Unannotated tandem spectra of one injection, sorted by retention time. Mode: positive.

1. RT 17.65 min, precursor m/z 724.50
147.079 28
349.133 40
350.138 8
371.113 47
372.122 13
387.089 100
388.091 23
389.088 15
398.223 10
534.293 20
697.259 10
704.259 8
704.497 8
706.445 8
709.435 9
719.240 14
719.373 10
720.246 8

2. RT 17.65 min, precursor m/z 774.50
387.092 65
407.189 35
414.205 83
534.296 100
535.300 45
751.466 67
753.485 77
754.484 68
757.394 35
758.228 99
759.230 76
760.214 48
761.230 71
761.362 51
766.451 50
768.449 43
769.450 57
770.429 35

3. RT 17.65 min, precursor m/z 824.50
518.319 30
534.292 100
535.298 36
536.290 14
804.603 13
805.437 12
806.078 10
806.476 13
806.760 10
807.506 13
809.469 9
811.433 15
811.598 12
812.438 14
818.571 11
820.530 12
821.521 17
822.502 10

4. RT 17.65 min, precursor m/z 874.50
518.327 35
534.295 100
535.305 29
600.482 14
850.507 16
851.460 29
853.503 16
853.754 14
857.538 18
859.453 23
861.478 21
862.505 18
862.609 13
864.567 46
866.558 16
867.554 12
869.446 20
872.021 20

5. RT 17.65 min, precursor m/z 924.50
518.315 21
534.296 100
535.296 41
559.211 12
692.371 11
870.241 13
902.878 16
906.629 13
907.250 16
908.244 20
908.579 16
910.226 13
910.597 13
910.729 12
913.533 18
915.387 14
916.478 18
919.583 13

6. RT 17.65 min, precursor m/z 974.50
518.324 9
519.337 7
534.296 44
535.296 12
616.178 89
617.181 42
646.165 8
953.565 8
956.181 9
957.420 10
962.308 8
963.336 8
964.304 100
965.306 55
966.319 20
967.310 9
967.361 9
971.044 8

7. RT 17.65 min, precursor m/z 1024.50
518.327 22
534.293 100
535.303 34
536.296 12
990.311 13
1001.543 16
1007.533 16
1007.984 16
1009.450 13
1010.610 29
1013.651 11
1014.381 16
1015.940 11
1016.503 14
1017.633 11
1018.667 13
1020.117 11
1022.364 12

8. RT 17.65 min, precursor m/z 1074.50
518.323 15
534.298 100
535.297 23
1050.891 25
1051.604 29
1055.690 13
1057.007 24
1057.528 54
1058.289 14
1058.534 15
1058.612 15
1059.505 28
1063.463 15
1065.634 26
1066.307 17
1068.692 17
1069.574 15
1072.431 13

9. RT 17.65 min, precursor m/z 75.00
51.022 6
53.001 11
53.038 5
59.048 100
60.047 14
60.081 6
61.034 11
69.044 20
70.063 11
72.041 5

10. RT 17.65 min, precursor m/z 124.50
58.066 35
59.049 24
59.072 13
65.040 37
72.082 11
73.066 12
77.040 23
79.054 14
91.056 56
93.068 9
104.062 14
108.082 10
115.055 12
117.070 19
118.087 45
119.086 100
120.089 13
121.028 13

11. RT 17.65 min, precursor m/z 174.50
73.064 18
93.068 15
105.069 13
107.048 16
133.065 17
135.044 33
135.103 29
149.024 63
151.113 15
158.101 28
158.154 100
162.112 15
163.038 20
163.122 25
164.132 13
165.056 14
170.096 24
171.148 25

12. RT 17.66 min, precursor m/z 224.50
57.070 11
69.071 11
93.070 13
133.098 12
135.118 12
141.003 11
145.100 13
149.024 69
159.068 18
165.055 19
177.058 13
205.160 100
206.162 22
207.173 15
211.176 12
217.107 20
220.185 28
222.115 16

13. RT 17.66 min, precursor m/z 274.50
57.071 5
149.024 100
150.027 13
201.049 5
205.085 6
249.184 4
256.301 17

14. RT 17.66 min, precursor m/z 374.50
112.894 5
119.084 8
120.087 4
129.055 5
147.079 100
148.082 32
149.022 24
149.087 7
259.164 5
331.232 5
335.285 7
341.250 5
343.250 4
349.134 9
351.204 6
364.247 4
371.115 20
371.253 6

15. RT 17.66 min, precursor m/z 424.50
59.060 97
147.079 100
149.022 27
319.283 70
371.121 33
371.254 23
385.307 23
389.267 37
391.278 23
401.301 26
403.145 29
403.271 25
407.187 51
409.296 25
414.197 71
417.294 25
419.315 37
420.339 24

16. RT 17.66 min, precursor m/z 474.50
86.096 5
104.106 31
124.999 6
184.072 100
185.075 13
313.271 9
341.018 6
429.086 5
437.326 7
445.119 7
459.354 4

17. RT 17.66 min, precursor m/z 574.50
441.101 56
496.340 33
521.246 62
555.308 33
557.295 26
559.203 57
560.212 33
560.312 100
561.310 59
562.322 30
563.322 41
564.349 25
565.281 22
565.373 24
566.351 22
568.338 52
569.319 55
570.331 27

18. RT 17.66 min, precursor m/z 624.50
221.087 25
266.998 17
281.051 15
355.070 66
356.070 23
357.069 17
371.115 12
534.291 65
610.187 100
611.191 67
612.186 55
613.180 20
613.263 12
614.190 13
616.175 58
617.180 30
618.418 21
622.438 12

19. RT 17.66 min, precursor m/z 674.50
147.080 100
341.023 22
349.132 64
355.065 17
371.118 29
387.092 35
429.088 27
430.093 26
431.097 19
534.295 52
535.300 17
616.194 20
651.304 18
652.407 20
657.349 16
658.386 15
661.429 17
662.348 16

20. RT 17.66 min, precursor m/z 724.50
147.078 26
349.130 30
350.136 10
371.115 50
372.118 19
387.090 100
388.090 33
389.092 10
398.224 12
534.299 16
697.262 9
701.374 12
705.412 7
709.427 8
711.428 6
717.402 8
719.241 11
720.250 8

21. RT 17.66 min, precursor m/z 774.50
371.113 24
387.092 37
414.198 59
503.105 24
534.301 100
535.301 27
752.461 31
753.432 24
754.420 29
754.490 56
758.219 73
759.222 70
760.229 61
761.405 26
762.219 27
764.489 27
771.411 35
772.550 23

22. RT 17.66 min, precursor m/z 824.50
518.320 31
534.294 100
566.499 16
800.535 18
803.450 17
804.331 19
806.406 15
806.550 21
810.279 15
813.517 18
814.589 18
815.683 27
816.046 17
817.444 18
817.645 16
818.375 21
820.566 26
822.465 18

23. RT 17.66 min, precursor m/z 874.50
518.321 38
534.298 100
535.302 42
536.316 20
537.302 19
543.243 26
544.511 21
560.309 22
734.376 28
852.454 27
856.512 35
857.463 24
859.398 19
859.505 27
860.594 33
867.565 26
869.489 19
871.465 29

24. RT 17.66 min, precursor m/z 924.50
534.296 100
536.281 23
750.335 21
752.332 24
776.382 19
904.359 18
906.248 18
907.273 20
907.469 18
907.933 18
910.439 36
913.049 20
914.516 26
915.548 18
916.532 26
920.495 27
921.604 29
922.023 34

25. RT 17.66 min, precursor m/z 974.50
518.321 14
519.325 10
534.294 50
535.310 11
536.301 10
584.301 8
615.189 8
616.174 89
617.180 30
618.179 8
951.536 8
961.487 9
962.342 10
963.301 8
964.301 100
965.307 70
966.312 27
972.090 8

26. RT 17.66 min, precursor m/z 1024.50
496.349 14
518.318 22
534.298 100
536.292 14
560.309 13
976.110 14
1004.086 17
1005.490 15
1007.581 28
1010.488 14
1011.372 15
1012.675 16
1013.400 19
1013.664 22
1014.634 15
1015.626 23
1018.455 15
1021.510 18

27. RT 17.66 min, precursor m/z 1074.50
534.293 100
535.305 20
798.343 14
1050.520 16
1052.425 21
1053.571 21
1056.328 27
1057.501 76
1057.815 14
1058.498 29
1058.797 22
1059.467 25
1059.542 21
1062.617 14
1067.525 14
1067.666 15
1069.489 31
1072.579 41

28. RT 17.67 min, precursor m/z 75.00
53.002 11
53.037 8
56.053 4
58.066 11
59.049 100
60.050 8
60.080 5
61.038 8
69.044 11
70.064 17
72.080 11

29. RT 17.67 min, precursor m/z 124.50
58.065 57
59.049 40
59.071 24
65.038 45
72.081 27
73.064 32
77.039 23
79.054 15
91.053 56
103.052 17
104.060 20
108.082 16
115.052 18
117.069 24
118.086 86
119.084 100
120.088 14
121.030 14

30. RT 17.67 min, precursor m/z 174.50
59.049 17
73.064 38
81.066 25
89.057 17
91.052 17
107.048 29
119.042 18
128.061 23
132.081 19
133.068 23
135.044 50
135.100 24
149.021 59
158.096 24
158.152 100
162.110 35
170.098 25
171.146 18

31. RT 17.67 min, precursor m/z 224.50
91.053 34
93.070 19
121.065 18
129.067 18
133.100 17
145.103 25
149.023 92
159.065 34
165.056 30
173.083 19
193.149 18
203.143 18
205.160 100
206.163 21
207.167 21
217.107 31
219.175 21
220.184 41

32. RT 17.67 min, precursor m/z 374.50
119.084 8
147.079 100
148.082 26
149.022 25
149.088 8
167.032 8
335.274 8
349.131 17
351.192 9
355.070 9
359.333 6
364.250 6
365.272 8
367.188 6
369.232 13
371.115 29
371.262 7
372.112 8

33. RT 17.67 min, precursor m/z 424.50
59.059 74
147.080 95
151.097 36
185.118 26
319.282 100
320.287 28
357.243 41
385.309 35
389.270 38
402.341 30
403.142 37
403.345 26
407.193 41
409.196 32
409.297 33
411.285 34
414.201 72
419.324 30

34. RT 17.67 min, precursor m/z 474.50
86.096 5
104.106 29
124.999 6
184.072 100
185.076 11
258.106 5
313.273 11
341.013 7
429.092 4
437.331 5
445.118 8
446.124 5

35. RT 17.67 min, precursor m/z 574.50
441.097 46
501.232 42
521.254 20
549.343 21
551.304 30
558.340 18
559.205 37
559.291 29
560.211 20
560.313 100
561.317 71
562.324 25
563.338 32
564.342 20
565.363 27
568.327 49
569.327 54
570.356 21

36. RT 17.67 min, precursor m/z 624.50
221.083 30
266.999 20
281.050 30
355.069 74
356.066 33
357.066 17
534.291 79
605.336 29
608.379 20
609.320 32
610.182 83
611.185 51
612.181 36
612.424 18
613.179 28
614.182 25
616.171 100
617.180 31

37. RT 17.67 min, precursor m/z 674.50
147.080 100
148.083 14
341.017 15
349.133 47
350.137 12
355.071 13
371.116 14
387.092 17
429.087 19
534.294 41
616.182 23
617.180 12
658.393 12
659.308 16
666.391 12
668.469 12
670.287 13
670.529 10

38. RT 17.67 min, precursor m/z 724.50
147.081 17
349.138 34
350.138 10
371.118 50
372.121 13
387.093 100
388.097 24
389.096 15
398.225 11
534.298 11
697.269 9
701.363 8
707.386 14
708.413 11
709.390 9
713.343 9
714.419 10
719.270 9

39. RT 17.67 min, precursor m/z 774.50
387.092 60
414.205 73
534.303 100
753.396 31
753.470 52
755.293 36
755.406 31
757.373 30
758.229 73
759.231 48
760.235 68
761.213 38
761.382 39
764.463 31
765.328 29
767.469 38
768.479 26
770.393 51

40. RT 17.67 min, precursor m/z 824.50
387.097 14
518.321 39
519.325 13
534.294 100
535.308 35
696.361 16
776.013 14
801.459 15
802.497 16
802.920 12
804.534 13
805.368 13
806.486 24
808.494 16
812.506 19
814.458 22
817.463 14
821.545 17

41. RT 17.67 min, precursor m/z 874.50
518.318 21
521.248 25
534.292 100
535.304 39
560.309 20
680.394 17
732.333 18
827.418 17
856.466 16
857.366 19
859.427 15
863.108 15
864.736 16
865.494 16
867.461 30
871.368 16
871.487 21
872.485 15

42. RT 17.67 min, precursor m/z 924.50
534.292 100
535.302 33
692.388 43
886.250 38
903.488 45
905.541 31
905.975 26
906.487 29
907.242 31
908.443 31
910.463 56
911.430 37
913.520 29
914.254 49
914.447 31
917.491 30
921.322 29
922.020 46

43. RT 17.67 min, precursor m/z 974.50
518.322 11
534.295 46
535.307 10
614.179 8
616.178 88
617.178 31
618.176 16
954.538 11
956.160 9
957.524 10
959.531 10
960.621 12
963.318 10
964.309 100
965.316 96
966.311 25
967.313 8
967.988 8

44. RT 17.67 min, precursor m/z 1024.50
475.203 13
518.320 31
534.298 100
535.294 25
654.133 16
964.126 13
1002.242 24
1004.505 16
1006.037 13
1009.578 24
1011.565 16
1013.024 36
1013.702 23
1014.161 13
1016.582 16
1017.672 16
1018.492 13
1019.970 16

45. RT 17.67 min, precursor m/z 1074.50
534.291 100
535.309 11
536.296 12
1055.476 14
1055.621 31
1056.752 18
1057.501 66
1058.493 52
1058.585 17
1059.564 14
1059.978 14
1060.553 18
1063.595 14
1064.677 18
1065.562 14
1067.497 14
1069.547 25
1070.676 12

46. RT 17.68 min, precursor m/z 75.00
50.015 5
53.001 8
53.038 15
55.052 4
59.048 100
60.054 13
60.080 7
65.039 6
67.051 9
69.045 22
70.065 8
72.081 5

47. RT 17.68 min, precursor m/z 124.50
58.064 39
59.049 30
59.071 13
65.037 20
72.080 14
73.064 22
77.037 10
79.054 12
91.053 39
104.057 12
108.079 12
114.091 12
117.068 23
118.085 70
119.084 100
120.086 14
121.029 12
122.094 10

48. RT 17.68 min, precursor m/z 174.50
59.049 19
73.063 30
102.091 19
107.050 18
121.031 20
133.064 25
135.044 34
135.099 37
149.024 69
157.087 24
158.102 17
158.154 100
159.060 20
161.093 19
162.109 26
163.126 27
170.094 18
171.147 19

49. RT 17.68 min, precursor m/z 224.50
91.055 23
93.071 18
119.087 16
129.070 15
145.102 16
149.025 100
159.067 36
165.056 20
173.082 22
175.150 21
177.054 26
203.146 19
205.159 63
206.163 24
217.112 27
219.175 17
220.184 34
222.117 18

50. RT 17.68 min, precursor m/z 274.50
149.022 100
150.026 12
205.085 7
256.299 12

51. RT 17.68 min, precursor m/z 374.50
119.086 7
129.053 6
147.080 100
148.082 34
149.022 25
266.998 7
335.283 10
341.092 6
349.130 10
351.202 8
353.210 6
355.070 14
363.157 7
365.272 6
367.193 7
371.110 24
371.257 8
372.123 6

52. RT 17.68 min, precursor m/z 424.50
59.061 52
147.081 74
151.097 36
185.118 21
319.287 100
320.291 27
336.314 22
357.244 44
389.282 23
397.314 19
401.306 19
403.148 22
407.189 26
408.290 20
409.277 24
411.274 20
414.205 69
419.315 30

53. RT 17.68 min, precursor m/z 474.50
86.097 6
104.107 31
124.999 5
147.070 4
184.072 100
185.076 12
313.273 9
341.018 9
445.118 6

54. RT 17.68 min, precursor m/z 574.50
441.101 40
501.242 21
521.243 22
525.230 19
553.257 14
555.320 16
559.203 49
559.293 14
560.213 15
560.312 100
561.315 41
562.311 20
563.321 17
565.350 18
568.330 30
569.322 31
570.326 19
571.326 18

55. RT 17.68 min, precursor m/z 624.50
221.084 14
281.052 17
355.073 56
356.070 19
357.075 14
534.296 34
602.301 12
605.348 18
610.189 100
611.185 65
612.180 55
613.199 23
613.298 15
614.192 13
615.283 12
616.176 57
617.184 24
619.397 16

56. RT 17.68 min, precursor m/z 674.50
147.080 100
341.019 13
349.138 63
350.142 19
387.090 12
429.092 16
534.298 29
535.299 12
616.177 32
617.185 15
652.400 13
653.302 11
654.134 18
655.357 15
657.358 16
661.391 12
664.417 17
672.420 17

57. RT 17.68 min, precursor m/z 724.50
147.083 36
349.136 50
350.146 14
371.120 39
372.122 15
387.093 100
388.097 33
389.095 12
398.224 15
534.297 23
697.260 11
701.383 15
706.452 13
707.392 12
708.404 13
709.406 20
717.340 15
719.260 14

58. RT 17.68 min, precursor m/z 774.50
387.093 48
414.198 100
534.286 86
752.607 39
753.462 97
754.478 49
758.236 87
759.234 70
759.410 31
760.229 69
761.220 44
761.409 29
762.390 29
763.439 36
766.608 41
768.472 31
771.375 28
772.542 36

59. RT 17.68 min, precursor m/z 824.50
475.147 30
518.322 47
534.292 100
535.298 24
560.301 24
803.308 27
803.412 21
803.486 27
804.543 34
805.440 35
805.569 34
806.495 20
807.325 39
808.533 24
815.348 21
815.432 24
817.426 25
822.591 27

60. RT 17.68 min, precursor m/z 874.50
475.140 20
518.322 26
534.294 100
650.528 18
662.453 25
680.407 19
857.580 23
858.490 18
859.022 22
859.532 22
861.441 27
865.492 20
866.247 20
866.518 24
867.515 28
868.265 18
868.501 18
870.444 21

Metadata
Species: Homo sapiens
Mass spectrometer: TripleTOF 5600+
Study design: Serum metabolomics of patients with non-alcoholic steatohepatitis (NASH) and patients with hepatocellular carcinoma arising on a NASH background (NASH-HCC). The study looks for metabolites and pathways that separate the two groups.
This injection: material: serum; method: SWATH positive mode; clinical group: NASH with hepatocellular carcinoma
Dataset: Metabolomics and Lipidomics Screening Reveal Reprogrammed Signaling Pathways toward Cancer Development in Non-Alcoholic Steatohepatitis
